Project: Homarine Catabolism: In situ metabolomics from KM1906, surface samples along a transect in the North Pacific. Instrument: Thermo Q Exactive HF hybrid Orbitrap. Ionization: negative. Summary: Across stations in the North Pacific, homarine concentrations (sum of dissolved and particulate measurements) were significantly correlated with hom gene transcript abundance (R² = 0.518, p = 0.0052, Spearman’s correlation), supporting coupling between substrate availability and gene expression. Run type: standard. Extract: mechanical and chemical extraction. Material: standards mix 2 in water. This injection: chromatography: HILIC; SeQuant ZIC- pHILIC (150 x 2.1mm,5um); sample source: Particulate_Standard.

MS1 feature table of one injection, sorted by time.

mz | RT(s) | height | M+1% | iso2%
116.982 | 1277 | 6.0e4 | - | -
203.057 | 1277 | 5.0e4 | - | -
78.958 | 1278 | 5.6e4 | - | -
151.050 | 1278 | 5.4e4 | - | -
90.970 | 1279 | 2.1e5 | - | -
250.947 | 1279 | 5.9e4 | - | -
115.075 | 1280 | 3.3e5 | - | -
61.001 | 1280 | 3.1e5 | - | -
96.984 | 1280 | 1.5e5 | - | -
235.121 | 1280 | 5.4e4 | - | -
407.902 | 1280 | 4.8e4 | - | -
146.024 | 1281 | 8.2e4 | - | -
129.018 | 1281 | 5.1e4 | - | -
112.984 | 1282 | 7.5e4 | - | -
371.868 | 1283 | 5.0e4 | - | -
203.093 | 1285 | 5.7e4 | - | -
205.072 | 1286 | 8.3e4 | - | -
114.934 | 1286 | 6.4e4 | - | -
200.944 | 1286 | 4.7e4 | - | -
66.008 | 1287 | 3.7e5 | - | -
111.019 | 1287 | 1.9e5 | - | -
96.055 | 1287 | 1.3e5 | - | -
98.035 | 1287 | 1.2e5 | - | -
216.089 | 1287 | 8.2e4 | - | -
357.884 | 1287 | 6.9e4 | - | -
72.008 | 1287 | 6.8e4 | - | -
135.030 | 1287 | 6.4e4 | - | -
154.061 | 1287 | 6.2e4 | - | -
119.060 | 1287 | 5.5e4 | - | -
297.917 | 1288 | 5.1e4 | - | -
204.913 | 1288 | 4.9e4 | - | -
237.124 | 1289 | 6.6e4 | - | -
227.201 | 1289 | 5.0e4 | - | -
200.093 | 1289 | 4.9e4 | - | -
536.816 | 1291 | 7.7e4 | - | -
139.937 | 1291 | 7.3e4 | - | -
273.883 | 1291 | 5.9e4 | - | -
254.906 | 1291 | 5.3e4 | - | -
322.886 | 1292 | 5.8e4 | - | -
136.935 | 1292 | 5.4e4 | - | -
123.955 | 1292 | 4.8e4 | - | -
176.928 | 1292 | 4.8e4 | - | -
141.000 | 1293 | 2.0e5 | - | -
147.029 | 1293 | 9.9e4 | - | -
227.047 | 1293 | 9.7e4 | - | -
268.924 | 1293 | 6.9e4 | - | -
93.033 | 1294 | 2.6e5 | - | -
212.134 | 1294 | 8.0e4 | - | -
212.017 | 1295 | 1.1e5 | - | -
123.901 | 1295 | 5.8e4 | - | -
484.879 | 1296 | 7.0e4 | - | -
188.057 | 1297 | 7.9e4 | - | -
156.951 | 1297 | 6.1e4 | - | -
280.903 | 1297 | 5.5e4 | - | -
151.039 | 1298 | 6.9e4 | - | -
473.282 | 1298 | 6.0e4 | - | -
394.974 | 1298 | 5.4e4 | - | -
237.124 | 1299 | 9.1e4 | - | -
191.093 | 1299 | 8.2e4 | - | -
108.038 | 1299 | 7.5e4 | - | -
161.082 | 1299 | 7.4e4 | - | -
178.061 | 1299 | 7.4e4 | - | -
225.089 | 1299 | 6.8e4 | - | -
195.939 | 1299 | 5.5e4 | - | -
87.019 | 1299 | 5.2e4 | - | -
371.868 | 1300 | 6.1e4 | - | -
114.935 | 1300 | 5.7e4 | - | -
211.277 | 1301 | 1.0e5 | - | -
254.907 | 1301 | 5.4e4 | - | -
212.133 | 1302 | 9.6e4 | - | -
227.045 | 1303 | 7.8e4 | - | -
418.847 | 1303 | 6.6e4 | - | -
92.049 | 1304 | 2.4e5 | - | -
135.030 | 1304 | 1.0e5 | - | -
135.019 | 1304 | 5.8e4 | - | -
93.018 | 1304 | 5.0e4 | - | -
177.041 | 1304 | 4.9e4 | - | -
211.912 | 1305 | 1.1e5 | - | -
212.876 | 1305 | 1.0e5 | - | -
176.046 | 1305 | 8.0e4 | - | -
216.089 | 1306 | 1.4e5 | - | -
142.040 | 1306 | 9.0e4 | - | -
228.088 | 1306 | 7.6e4 | - | -
110.024 | 1306 | 7.1e4 | - | -
119.060 | 1306 | 6.5e4 | - | -
88.003 | 1306 | 5.0e4 | - | -
116.024 | 1306 | 1.2e5 | - | -
112.998 | 1306 | 6.6e4 | - | -
337.898 | 1307 | 8.2e4 | - | -
294.888 | 1307 | 7.8e4 | - | -
143.070 | 1307 | 6.2e4 | - | -
87.044 | 1308 | 3.8e5 | - | -
164.082 | 1308 | 7.2e4 | - | -
89.013 | 1308 | 7.1e4 | - | -
203.093 | 1308 | 7.1e4 | - | -
151.039 | 1308 | 5.5e4 | - | -
214.081 | 1309 | 3.6e5 | - | -
108.019 | 1309 | 3.0e5 | - | -
61.017 | 1309 | 1.1e5 | - | -
96.055 | 1309 | 1.1e5 | - | -
108.056 | 1309 | 8.8e4 | - | -
200.094 | 1309 | 8.5e4 | - | -
176.082 | 1309 | 6.6e4 | - | -
115.029 | 1309 | 6.1e4 | - | -
141.030 | 1309 | 5.9e4 | - | -
128.034 | 1309 | 5.4e4 | - | -
206.163 | 1309 | 5.4e4 | - | -
458.839 | 1310 | 1.0e5 | - | -
111.936 | 1310 | 9.4e4 | - | -
124.000 | 1310 | 5.4e4 | - | -
227.057 | 1311 | 9.3e4 | - | -
111.008 | 1311 | 8.2e4 | - | -
394.974 | 1311 | 7.0e4 | - | -
107.037 | 1311 | 6.4e4 | - | -
259.921 | 1312 | 5.0e4 | - | -
72.008 | 1313 | 8.6e4 | - | -
328.925 | 1313 | 8.5e4 | - | -
146.024 | 1313 | 6.6e4 | - | -
217.072 | 1313 | 5.4e4 | - | -
262.907 | 1313 | 5.2e4 | - | -
215.068 | 1314 | 5.7e4 | - | -
129.091 | 1315 | 1.7e5 | - | -
293.891 | 1315 | 1.2e5 | - | -
350.860 | 1315 | 7.5e4 | - | -
210.931 | 1316 | 6.2e4 | - | -
